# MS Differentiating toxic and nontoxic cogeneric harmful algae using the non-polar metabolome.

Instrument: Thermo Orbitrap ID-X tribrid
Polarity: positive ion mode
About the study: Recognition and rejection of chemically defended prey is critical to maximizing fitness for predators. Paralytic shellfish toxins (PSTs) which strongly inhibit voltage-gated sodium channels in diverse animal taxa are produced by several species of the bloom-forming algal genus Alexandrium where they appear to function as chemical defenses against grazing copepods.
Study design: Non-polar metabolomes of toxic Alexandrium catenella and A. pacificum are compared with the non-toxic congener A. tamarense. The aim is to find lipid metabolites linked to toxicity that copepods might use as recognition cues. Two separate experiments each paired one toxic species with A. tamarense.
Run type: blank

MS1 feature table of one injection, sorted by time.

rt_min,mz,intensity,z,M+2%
2.41,399.259,4.0e5,-,-
2.41,515.396,3.8e5,2,-
2.41,1028.795,3.8e5,-,-
2.41,1355.114,3.6e5,1,39
2.41,745.514,3.6e5,1,-
2.41,789.533,3.1e5,-,-
2.41,1016.850,2.7e5,-,-
2.41,481.313,2.6e5,-,-
2.41,643.454,2.5e5,1,-
2.41,751.586,2.3e5,1,-
2.41,800.604,2.2e5,1,-
2.41,599.366,2.1e5,1,-
2.41,729.536,2.0e5,-,-
2.41,476.358,2.0e5,-,-
2.41,1047.803,1.8e5,-,-
2.41,774.593,1.8e5,-,-
2.41,727.550,1.8e5,-,-
2.41,416.354,1.7e5,-,-
2.41,1042.792,1.7e5,-,-
2.41,378.266,1.4e5,-,-
2.41,724.517,1.3e5,-,-
2.41,668.551,1.3e5,-,-
2.41,419.361,1.3e5,-,-
2.41,320.256,1.2e5,-,-
2.41,356.284,1.2e5,-,-
2.41,1096.851,1.2e5,-,-
2.41,450.319,1.2e5,-,-
2.41,687.481,1.1e5,-,-
2.41,485.324,1.1e5,-,-
2.41,561.449,1.0e5,-,-
2.41,270.243,7.5e4,-,-
2.41,808.608,7.2e4,-,-
2.42,415.237,4.9e5,1,-
2.42,266.173,4.6e5,1,-
2.42,599.428,4.3e5,1,-
2.42,725.513,4.0e5,1,-
2.42,701.481,3.0e5,1,-
2.42,729.485,2.3e5,-,-
2.42,392.318,1.8e5,-,-
2.42,1404.034,1.7e5,-,-
2.42,1374.127,1.6e5,-,-
2.42,439.462,1.6e5,-,-
2.42,585.109,1.5e5,3,-
2.42,614.399,1.3e5,1,-
2.42,730.599,9.3e4,-,-
2.42,1851.452,8.8e4,-,-
2.42,435.307,8.4e4,-,-
2.42,380.277,8.2e4,-,-
2.42,828.500,8.0e4,-,-
2.42,368.316,6.6e4,-,-
2.42,684.397,6.3e4,-,-
2.42,551.503,6.0e4,-,-
2.43,730.568,3.1e5,1,-
2.43,657.455,3.1e5,-,-
2.43,518.418,3.0e5,1,-
2.43,173.449,2.6e5,-,-
2.43,745.507,2.4e5,-,-
2.43,1777.299,2.3e5,1,74
2.43,361.222,1.9e5,-,-
2.43,556.405,1.8e5,1,-
2.43,453.219,1.4e5,-,-
2.43,436.415,1.4e5,-,-
2.43,738.586,1.4e5,-,-
2.43,249.170,1.3e5,-,-
2.43,533.280,1.1e5,-,-
2.43,435.392,1.0e5,-,-
2.43,386.327,1.0e5,-,-
2.43,220.167,1.0e5,-,-
2.43,490.374,9.4e4,-,-
2.43,933.678,8.7e4,-,-
2.43,257.247,7.5e4,-,-
2.43,492.390,7.5e4,-,-
2.44,369.298,4.5e5,1,-
2.44,362.303,4.3e5,1,-
2.44,1076.848,3.6e5,1,23
2.44,209.154,2.9e5,-,-
2.44,406.293,2.7e5,-,-
2.44,221.175,2.3e5,-,-
2.44,402.339,2.2e5,-,-
2.44,774.662,2.0e5,-,-
2.44,397.295,1.9e5,-,-
2.44,271.227,1.8e5,-,-
2.44,483.224,1.6e5,-,-
2.44,483.329,1.6e5,-,-
2.44,211.169,1.5e5,-,-
2.44,424.282,1.4e5,-,-
2.44,193.159,1.3e5,-,-
2.44,227.212,1.2e5,-,-
2.44,1097.834,1.2e5,-,-
2.44,541.333,1.2e5,-,-
2.44,644.487,1.1e5,-,-
2.44,498.452,1.1e5,-,-
2.44,401.244,1.1e5,-,-
2.44,163.148,1.0e5,-,-
2.44,376.342,9.7e4,-,-
2.44,925.680,9.5e4,-,-
2.44,860.630,8.5e4,-,-
2.44,481.425,7.3e4,-,-
2.45,244.191,5.1e5,-,-
2.45,713.608,4.2e5,-,-
